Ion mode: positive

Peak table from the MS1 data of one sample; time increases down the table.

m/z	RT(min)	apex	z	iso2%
607.265	14.53	7.3e4	-	-
259.190	14.53	2.9e4	-	-
244.190	14.56	2.9e4	-	-
541.281	14.59	5.9e4	-	-
389.112	14.59	5.2e4	-	-
418.316	14.59	4.0e4	-	-
298.274	14.62	8.1e4	1	-
235.174	14.66	3.8e4	-	-
820.599	14.69	3.5e4	1	-
280.263	14.69	3.5e4	-	-
678.479	14.69	3.1e4	-	-
311.001	14.69	2.9e4	-	-
370.331	14.72	9.0e4	-	-
101.071	14.72	4.2e4	-	-
776.573	14.76	1.6e5	1	12
352.321	14.76	2.9e4	-	-
732.547	14.79	4.0e5	1	9
279.159	14.79	2.1e5	1	-
590.426	14.79	4.0e4	1	-
149.023	14.79	4.0e4	-	-
205.086	14.82	7.1e4	-	-
715.520	14.82	3.1e4	1	-
671.494	14.85	5.2e4	1	-
546.400	14.85	4.5e4	-	-
348.289	14.89	7.8e4	-	-
627.468	14.89	6.4e4	1	-
502.374	14.89	5.3e4	1	-
314.269	14.89	3.6e4	-	-
842.518	14.89	2.9e4	1	-
297.242	14.92	4.8e4	-	-
366.300	14.92	3.7e4	-	-
283.263	14.92	3.3e4	-	-
235.175	14.92	3.3e4	-	-
658.474	14.92	2.9e4	1	-
458.347	14.95	5.2e4	1	-
583.441	14.98	8.6e4	1	-
235.185	14.98	5.8e4	1	-
614.447	14.98	4.2e4	1	-
414.321	14.98	3.3e4	-	-
539.415	15.02	1.0e5	1	-
278.248	15.02	8.2e4	1	13
526.395	15.02	4.6e4	1	-
570.421	15.02	4.5e4	1	-
561.397	15.02	3.3e4	-	-
482.368	15.05	4.4e4	-	-
371.227	15.05	3.0e4	-	-
495.389	15.08	1.1e5	1	-
327.201	15.08	5.0e4	-	-
324.289	15.08	2.9e4	-	-
438.342	15.11	2.9e4	-	-
451.363	15.14	1.2e5	1	-
473.345	15.14	3.7e4	1	-
283.175	15.18	7.2e4	-	-
370.331	15.18	6.9e4	1	-
545.944	15.18	5.7e4	-	-
407.336	15.21	1.6e5	1	-
429.318	15.21	9.6e4	1	-
226.159	15.24	6.8e4	-	-
385.292	15.24	6.0e4	-	-
363.310	15.27	3.5e5	1	-
336.310	15.31	4.0e5	1	-
327.271	15.34	4.5e4	-	-
107.070	15.40	7.1e4	-	-
237.221	15.40	5.5e4	-	-
558.421	15.40	4.8e4	1	-
197.881	15.40	4.8e4	-	-
219.210	15.40	4.5e4	-	-
470.368	15.40	4.4e4	1	-
578.953	15.40	4.0e4	-	-
579.015	15.40	3.4e4	-	-
426.342	15.40	3.2e4	-	-
172.133	15.40	3.1e4	-	-
309.987	15.40	3.1e4	-	-
102.089	15.40	3.1e4	-	-
188.866	15.40	3.0e4	-	-
188.870	15.40	3.0e4	-	-
790.589	15.43	2.6e5	1	13
194.081	15.43	9.2e4	-	-
834.615	15.43	5.9e4	1	-
514.395	15.43	5.0e4	1	-
254.252	15.43	4.0e4	-	-
235.175	15.43	3.5e4	-	-
368.316	15.49	1.7e5	1	-
729.536	15.52	4.2e4	1	-
319.284	15.56	2.4e5	1	-
242.248	15.56	2.1e5	1	-
341.266	15.56	6.8e4	1	-
254.102	15.59	1.1e5	1	-
685.510	15.59	7.6e4	1	-
672.489	15.59	7.0e4	1	-
403.232	15.59	5.4e4	-	-
328.284	15.59	3.0e4	-	-
275.258	15.62	8.3e4	1	-
628.463	15.62	7.5e4	1	-
716.515	15.62	3.6e4	1	-
663.465	15.62	3.1e4	1	-
679.439	15.62	2.9e4	1	-
641.483	15.66	1.1e5	1	-
619.439	15.66	5.0e4	1	-
597.457	15.68	1.5e5	1	-
